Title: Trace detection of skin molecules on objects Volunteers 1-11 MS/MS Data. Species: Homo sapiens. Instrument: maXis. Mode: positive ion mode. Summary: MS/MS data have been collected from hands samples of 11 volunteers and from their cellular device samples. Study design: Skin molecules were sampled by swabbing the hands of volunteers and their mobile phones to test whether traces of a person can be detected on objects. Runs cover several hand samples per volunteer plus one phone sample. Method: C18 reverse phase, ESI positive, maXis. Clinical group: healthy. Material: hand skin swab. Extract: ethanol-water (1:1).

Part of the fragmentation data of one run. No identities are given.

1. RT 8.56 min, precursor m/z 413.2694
97.1025=33
124.9800=38
189.0190=67
264.3299=39
301.1407=58
349.3427=33
368.3827=33
371.1631=32
372.3173=31
394.4024=35
397.3029=31
410.3599=30
411.3128=100
411.3795=57

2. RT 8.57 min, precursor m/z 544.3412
173.1611=15
206.1168=11
232.1159=13
243.1556=16
301.2197=13
360.3269=12
407.3357=11
510.3429=100
510.5546=12
510.8425=59
511.8541=11
512.3537=11
512.3853=14
541.3472=23

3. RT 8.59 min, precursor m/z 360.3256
90.9767=26
149.0227=25
158.9627=22
190.2361=19
226.9581=100
266.2114=31
267.2658=29
291.0409=17
291.1122=28
311.7689=12
335.7998=8
341.3041=17
358.2753=19

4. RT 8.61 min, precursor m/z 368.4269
141.1703=15
159.1108=12
211.0628=3
219.9794=12
253.8838=7
257.1584=11
287.6918=8
325.3355=9
329.2430=13
350.3520=9
366.1513=13
368.4216=100

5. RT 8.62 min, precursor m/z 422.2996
89.0548=29
218.9158=34
220.9539=32
281.3314=33
296.1871=31
308.1346=29
341.3406=46
350.2164=31
374.2997=39
375.2970=32
378.3857=25
420.2325=44
420.3184=71
422.2986=100

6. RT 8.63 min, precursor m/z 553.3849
115.1260=9
177.1203=9
194.0720=11
203.8792=9
215.0583=11
226.9580=9
243.1687=10
335.3023=9
414.2664=9
420.8869=9
532.0246=10
550.6342=12
550.8827=12
553.3851=100

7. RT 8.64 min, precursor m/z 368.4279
189.1906=7
252.8687=12
263.1227=12
263.2776=10
281.1424=7
287.7065=13
311.1071=7
315.0803=13
321.2245=10
323.8212=10
326.3385=8
333.1317=11
366.3367=8
368.4252=100

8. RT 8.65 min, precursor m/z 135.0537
84.9558=3
107.0570=11
115.9644=6
135.0536=100

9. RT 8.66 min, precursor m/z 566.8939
90.9783=14
158.9681=16
226.9494=100
227.9454=14
233.1212=16
250.1693=14
266.2134=15
294.9431=17
362.2379=14
362.9267=46
430.9094=26
498.9044=16
532.3608=23
564.3870=17

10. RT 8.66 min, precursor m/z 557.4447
129.0557=9
159.9710=10
216.9266=9
222.1187=8
227.1204=11
352.9055=10
422.3009=8
423.2864=9
440.8431=12
553.8922=9
553.9051=24
554.3732=26
554.8934=9
557.4401=100

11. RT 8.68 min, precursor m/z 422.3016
75.0242=5
216.9242=35
226.9436=26
270.9690=41
369.2862=20
416.7851=13
419.9704=40
420.3306=35
422.2957=100

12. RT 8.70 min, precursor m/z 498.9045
90.9751=39
140.9631=28
157.9321=28
158.9609=60
209.0000=29
226.9502=100
236.9168=32
275.1225=38
289.9002=32
320.8611=36
362.8772=28
362.9143=33
366.8967=26
430.8977=35

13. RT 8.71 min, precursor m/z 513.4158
90.9800=6
107.9682=9
179.0898=8
226.9462=6
406.3383=6
413.2147=11
414.1653=6
430.9160=7
450.4399=9
493.3040=8
510.3272=10
510.8530=6
511.8199=9
513.4111=100

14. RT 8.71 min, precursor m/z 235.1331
220.8840=25
235.1328=100

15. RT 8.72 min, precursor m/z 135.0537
88.0499=14
103.1134=19
119.0574=11
135.0527=100

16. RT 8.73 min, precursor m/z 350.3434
109.0991=100
123.1148=42
125.1334=52
141.1303=95
166.1309=85
167.1476=57
251.8851=67
257.8863=58
281.8989=85
282.0793=92
308.2850=53
321.3089=67
322.3174=33
344.8885=70

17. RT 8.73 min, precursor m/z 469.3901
158.9630=12
170.1099=11
197.1841=14
226.9453=13
264.9801=10
265.9490=10
311.2463=13
330.2725=9
378.3240=12
398.4294=10
467.3223=9
467.3646=12
467.8291=15
469.3881=100

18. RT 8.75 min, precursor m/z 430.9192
90.9779=19
91.9823=14
158.9638=27
159.9629=24
195.9993=18
197.1314=19
226.9509=100
227.9506=17
293.9400=26
336.3333=17
338.3497=15
360.3426=14
391.1787=15
428.2134=14

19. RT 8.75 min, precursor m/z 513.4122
158.9608=11
226.9483=13
227.9536=14
250.1733=11
269.2584=11
289.1484=13
381.2589=11
420.8700=15
442.2498=10
510.3801=14
511.3106=11
511.3511=21
511.8415=30
513.4136=100

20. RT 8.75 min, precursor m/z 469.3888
184.8847=89
226.9487=53
252.8746=60
329.1862=86
360.3264=67
361.3211=42
421.3475=44
427.3331=100
467.2452=53
467.6795=53
467.7483=23
467.8344=98

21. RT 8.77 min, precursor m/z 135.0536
82.0605=7
97.9908=9
115.9621=5
121.0913=8
135.0546=100

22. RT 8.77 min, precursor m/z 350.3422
122.9389=15
149.1280=25
243.7555=16
247.1644=20
270.9293=17
283.2810=7
284.0548=11
284.1319=20
295.8294=17
302.2297=25
321.3246=11
333.3244=20
348.2854=19
350.3415=100

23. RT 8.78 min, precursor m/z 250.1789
151.0822=26
250.1759=100

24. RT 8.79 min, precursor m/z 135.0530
103.0471=6
117.9579=10
121.0867=10
124.1413=8
135.0541=100

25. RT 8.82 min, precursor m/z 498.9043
90.9763=16
133.0927=25
158.9653=49
159.9610=22
226.9519=100
227.0000=17
227.9694=20
267.1878=21
295.0879=16
362.9303=44
363.9395=19
430.9284=16
496.3182=25
497.3108=16

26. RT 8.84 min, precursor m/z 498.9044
99.1162=10
158.9644=35
226.9518=100
294.9382=16
294.9715=8
320.8661=8
362.9290=32
388.8546=12
399.2377=11
403.0698=8
430.9123=15
474.9867=9
495.8390=10
498.9084=14

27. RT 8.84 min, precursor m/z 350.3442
126.0970=14
193.0844=20
216.9293=12
226.9494=14
249.8923=17
265.1595=14
266.1710=14
290.8664=2
322.3310=14
350.3420=100

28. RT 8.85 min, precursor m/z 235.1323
82.9403=29
233.2030=24
235.1297=100

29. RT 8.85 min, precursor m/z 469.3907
183.8887=20
201.0439=24
226.9538=22
239.1540=18
263.1199=19
267.8674=20
288.9294=18
376.3247=21
401.7652=18
451.1667=23
466.3141=27
466.8249=23
467.3369=26
469.3886=100

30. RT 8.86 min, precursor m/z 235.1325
76.8070=38
235.1286=100

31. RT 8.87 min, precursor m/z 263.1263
128.9511=96
153.0486=100
153.1176=23
164.1223=81
221.1524=75

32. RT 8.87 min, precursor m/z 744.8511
158.9646=48
226.9501=100
325.2285=53
406.3280=97
472.8961=55
602.9918=56
650.4228=45
650.6257=49
676.5228=46
697.7778=45
732.2800=65
741.9990=57
743.1595=44
744.8506=68

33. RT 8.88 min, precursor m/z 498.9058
78.9712=7
90.9809=9
158.9622=31
159.9653=9
226.9516=100
226.9871=9
227.9529=11
347.8614=8
362.9252=29
365.1613=7
386.9065=9
430.9113=20
474.9827=9
497.3281=8

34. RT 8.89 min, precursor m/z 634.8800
90.9779=26
158.9607=62
186.1279=23
188.1331=29
226.9517=100
227.9605=23
301.1391=22
339.4222=30
362.9233=89
394.2172=23
430.9173=88
565.0598=28
583.4178=30
631.4282=28

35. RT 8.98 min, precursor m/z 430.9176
90.9757=28
118.1415=17
137.0936=11
146.0350=15
156.9536=12
158.9629=68
192.0848=11
195.0983=11
226.9499=100
228.9607=14
338.3477=19
388.3205=12
390.8171=13
428.3083=12

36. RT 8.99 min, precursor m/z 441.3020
206.1572=13
306.9044=17
308.8797=22
315.1541=18
350.3924=5
362.7971=17
371.1638=16
373.1705=16
392.3323=12
422.3607=17
439.2937=15
439.3812=23
441.3026=100

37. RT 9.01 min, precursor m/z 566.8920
90.9780=20
207.1009=23
226.7784=24
226.9498=100
227.9570=20
294.2407=22
324.8314=27
360.3282=23
362.9339=33
388.3171=20
498.8960=20
522.4206=33
537.7469=22
543.6156=21

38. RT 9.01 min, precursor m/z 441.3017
161.1325=20
227.9510=41
235.1384=41
280.2895=24
287.0357=42
315.1510=27
395.3879=30
403.3354=41
423.8136=29
430.9018=20
438.7026=8
439.3444=21
441.3011=100

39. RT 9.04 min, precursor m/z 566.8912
149.0940=20
156.9864=18
158.9659=100
205.0797=16
226.9537=80
362.9225=50
430.9123=37
436.4564=22
484.1504=15
498.8994=22
522.4257=35
563.8757=17
564.6694=17
565.3265=21

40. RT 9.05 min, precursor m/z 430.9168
158.9631=32
184.9039=16
185.1744=13
210.1863=13
226.9500=100
228.9550=19
261.0621=12
294.9370=13
347.1058=13
361.2082=14
388.2778=13
428.3046=12
428.9346=14
429.3006=13

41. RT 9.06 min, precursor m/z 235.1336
90.9762=26
172.0512=38
177.0832=34
210.8991=25
212.8967=45
235.1311=100

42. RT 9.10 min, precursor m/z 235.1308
190.1141=34
212.8994=30
213.0075=7
235.1303=100

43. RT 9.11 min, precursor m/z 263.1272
93.0866=26
128.9495=29
193.2339=5
245.0960=28
263.1260=100

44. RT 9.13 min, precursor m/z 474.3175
175.0278=55
200.9496=42
262.1820=72
336.9219=44
360.3207=100
361.3260=46
376.2438=46
404.9111=70
406.3297=46
407.3323=86
408.3419=46
433.2755=45
471.3268=45
472.7571=69

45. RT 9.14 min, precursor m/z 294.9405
90.9768=33
97.1010=27
124.8850=34
145.9176=17
158.9649=100
226.8175=19
226.9524=99
226.9883=26
235.1295=27
293.1502=31
293.2115=23

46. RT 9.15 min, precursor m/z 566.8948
90.9744=14
158.9631=34
226.9509=100
294.9442=18
307.1631=14
336.8596=18
359.3174=13
362.9269=25
405.2208=17
430.9086=30
431.9276=17
469.4847=14
519.2715=14
550.4027=18

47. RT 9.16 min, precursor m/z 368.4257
139.1110=11
185.8817=13
235.1325=8
252.8707=30
268.2614=13
322.3130=17
329.2376=25
329.7972=14
343.2854=15
348.8908=17
351.3507=21
366.3068=10
366.3872=14
368.4232=100

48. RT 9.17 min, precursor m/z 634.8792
158.9638=50
226.9514=100
244.1687=19
263.1392=23
264.1597=25
294.9373=27
298.2151=17
362.9249=55
406.3207=26
430.9121=62
524.8199=19
599.4485=21
604.0395=17
631.4274=19

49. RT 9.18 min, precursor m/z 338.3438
96.0865=52
109.0996=49
156.1328=57
170.1548=61
183.1746=74
184.8878=57
191.1821=59
279.2584=62
282.2744=30
291.8814=61
321.3140=41
322.3130=29
336.2211=58
338.3443=100

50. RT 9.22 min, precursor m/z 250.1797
184.1041=4
233.1510=21
237.9708=33
250.1780=100

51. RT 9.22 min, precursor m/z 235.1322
136.0594=25
222.8924=38
235.1288=100

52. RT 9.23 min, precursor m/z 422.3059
90.9723=57
216.9260=60
242.8462=64
286.8131=52
288.1620=73
307.1625=61
311.2578=42
328.2670=63
350.3815=85
355.2904=66
363.2293=66
376.3124=75
407.3609=63
420.3047=100

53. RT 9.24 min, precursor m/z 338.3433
112.1241=32
121.1525=5
197.9088=21
240.2282=29
270.9847=34
279.1817=10
282.2908=27
303.3057=41
323.3167=18
338.3466=100

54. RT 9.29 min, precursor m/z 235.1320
167.4957=20
187.8909=16
190.2784=20
235.1305=100

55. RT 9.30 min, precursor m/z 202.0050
90.9857=39
178.9817=100
188.9748=43
202.0066=37

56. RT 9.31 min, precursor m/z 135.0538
114.8893=8
115.9662=46
123.9641=44
135.0514=100

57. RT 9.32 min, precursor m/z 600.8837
139.0873=88
158.9606=72
226.9509=66
253.1027=67
260.1277=92
265.2045=67
281.9032=69
309.1946=73
376.3202=67
399.1537=69
406.2859=75
498.8942=81
571.0431=100
598.3940=83

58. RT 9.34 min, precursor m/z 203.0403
120.9710=30
155.1354=41
178.9911=100
179.9907=26
180.9840=66
188.9885=31

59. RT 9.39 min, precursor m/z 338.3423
137.1311=43
155.0684=34
184.8850=33
204.0526=31
211.1708=31
212.2357=39
225.1043=33
270.9783=36
282.2709=35
296.2878=34
304.2973=31
320.3164=32
321.3210=36
338.3376=100

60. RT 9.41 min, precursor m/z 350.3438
109.0993=10
133.8251=8
139.1434=9
165.1611=17
178.0874=14
184.1687=13
207.1663=19
224.1976=19
226.9427=16
252.2361=13
321.3131=13
322.3442=11
325.1426=9
350.3403=100

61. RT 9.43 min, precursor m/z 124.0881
83.0689=7
105.9504=17
109.0352=10
117.0418=4
124.0861=100

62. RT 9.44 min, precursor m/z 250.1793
135.0499=11
192.1430=25
202.2469=19
250.1778=100

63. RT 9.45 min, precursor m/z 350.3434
90.9761=11
112.1180=11
181.1508=13
216.9177=13
223.0979=17
265.9667=14
283.9613=16
284.8165=12
318.1598=12
321.3120=13
333.3127=12
334.3277=12
335.2885=15
350.3419=100

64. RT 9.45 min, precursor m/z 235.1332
140.0769=30
210.8995=13
211.8190=9
235.1315=100

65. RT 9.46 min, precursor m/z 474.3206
90.9744=83
158.9613=70
179.1034=81
200.0273=76
203.0342=87
237.1254=72
243.9390=94
249.1416=89
360.3227=81
404.3608=81
406.3354=94
471.3225=100
472.2601=80
472.3163=78

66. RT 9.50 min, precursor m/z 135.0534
107.0734=24
121.0915=26
123.9623=18
135.0552=100

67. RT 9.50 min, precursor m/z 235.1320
180.1084=24
186.9981=31
235.1337=100

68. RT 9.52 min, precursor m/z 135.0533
120.0824=65
135.0507=100

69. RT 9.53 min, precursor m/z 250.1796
136.1084=18
172.9814=15
229.0456=19
250.1775=100

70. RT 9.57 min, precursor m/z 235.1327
94.0617=26
127.0298=20
187.8797=13
235.1305=100

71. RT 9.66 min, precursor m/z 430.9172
90.9768=13
91.9768=9
158.9627=28
160.9635=11
168.0702=10
180.9847=9
217.0611=10
224.8121=9
226.9529=100
226.9943=14
294.2375=14
338.3351=24
339.3465=9
362.9270=15

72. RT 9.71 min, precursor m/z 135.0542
106.0752=98
121.0998=92
135.0504=100

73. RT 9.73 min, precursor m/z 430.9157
90.9765=19
158.9088=6
158.9641=21
226.8592=10
226.9524=100
227.9527=12
294.9445=10
319.0510=7
338.3410=8
362.9239=27
363.0068=8
428.2974=8
429.2822=8
430.9192=5

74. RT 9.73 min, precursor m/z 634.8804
158.9621=30
226.9498=100
250.1829=14
336.9915=16
353.1877=19
362.9238=41
406.3311=43
430.9117=58
498.8980=18
570.0374=15
610.0676=17
613.5457=22
621.5623=20
631.4473=17

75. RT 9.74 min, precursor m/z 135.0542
78.8037=68
121.1024=71
135.0516=100

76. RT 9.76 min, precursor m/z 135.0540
104.6870=49
121.0868=48
135.0546=100

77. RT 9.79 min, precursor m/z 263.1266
100.0707=26
219.8592=31
263.1257=100

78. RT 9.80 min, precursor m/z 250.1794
153.0859=19
182.8945=9
184.8876=20
198.1802=22
229.0301=18
235.2023=22
250.1770=100

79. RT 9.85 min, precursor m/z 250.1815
185.9806=100
247.2381=84
247.2600=79

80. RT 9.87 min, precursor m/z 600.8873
90.9746=68
140.0818=42
158.9664=88
180.9797=33
195.0047=33
226.9522=100
230.9281=28
252.9044=26
270.9791=25
301.0975=24
379.3641=27
379.9299=42
434.8881=26
483.9720=42

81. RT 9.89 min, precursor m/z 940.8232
226.9512=100
362.9243=26
430.9175=21
498.8997=23
566.8915=28
615.4839=20
714.7695=17
791.8326=17
840.3257=17
856.8259=17
907.7983=22
924.0862=24
927.9717=19
938.6351=17

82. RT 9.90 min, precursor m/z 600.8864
90.9761=20
158.9633=51
226.9512=100
226.9740=21
228.9548=19
289.1824=20
331.2284=20
408.3649=27
430.9082=21
431.9051=24
557.4886=23
566.8779=32
598.3912=20
599.3111=23

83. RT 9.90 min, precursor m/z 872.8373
128.0698=19
158.9614=35
226.9532=100
249.1158=26
294.9322=33
301.2343=23
319.0535=19
362.9274=37
430.9155=28
432.9018=24
566.8964=21
694.8085=24
858.8611=24
870.3292=22

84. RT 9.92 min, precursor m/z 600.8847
90.9771=20
158.9634=36
226.9515=100
235.1262=19
261.9112=17
353.2356=24
356.8670=21
362.9233=53
430.8998=17
430.9324=21
431.9221=18
498.9256=28
524.8651=21
598.3676=18

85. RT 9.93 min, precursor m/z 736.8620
157.1034=12
158.9607=20
226.9519=100
227.9540=13
228.9701=11
308.8731=11
362.8621=11
362.9219=21
362.9544=11
430.9175=12
499.8990=11
704.6210=11
704.8639=11
711.8777=13

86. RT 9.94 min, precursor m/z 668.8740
90.9762=17
158.9738=19
226.9505=100
283.2708=16
294.9439=17
301.1379=17
311.2897=18
314.8933=16
362.9553=17
406.3383=21
609.3985=17
634.8748=23
652.2164=22
661.5497=22

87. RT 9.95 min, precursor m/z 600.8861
158.9614=24
162.9452=20
185.9087=23
218.9256=22
226.9507=100
227.9495=24
294.9369=20
305.1687=20
362.9195=20
566.8829=20
576.3502=30
587.1483=24
591.3533=21
598.8834=20

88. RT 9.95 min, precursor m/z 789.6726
174.9408=17
226.9492=33
291.2427=13
360.3216=65
361.3447=12
362.9189=13
374.8172=14
406.3280=100
406.3888=17
407.3259=34
764.5142=27
765.1889=14
769.2435=12
776.0156=17

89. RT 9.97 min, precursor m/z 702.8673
158.9698=23
203.9078=18
226.9521=100
228.9536=22
294.9412=21
362.9276=25
430.9178=48
498.9067=42
566.8822=20
642.0323=17
660.3640=20
669.3743=17
676.6597=16
683.6985=21

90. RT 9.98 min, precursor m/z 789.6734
158.9637=34
312.8780=45
324.8997=36
358.3114=34
360.3104=34
404.9166=42
406.3251=100
409.2866=40
440.8843=38
497.8071=32
524.3599=33
642.4910=37
700.0991=34
713.3967=53

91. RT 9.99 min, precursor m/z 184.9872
84.9615=17
114.9547=30
115.9654=32
116.9726=28
117.9613=14
117.9782=16
119.9743=14
125.9878=22
143.9597=45
143.9966=19
145.9545=27
161.9679=100
163.9623=30
179.9808=24
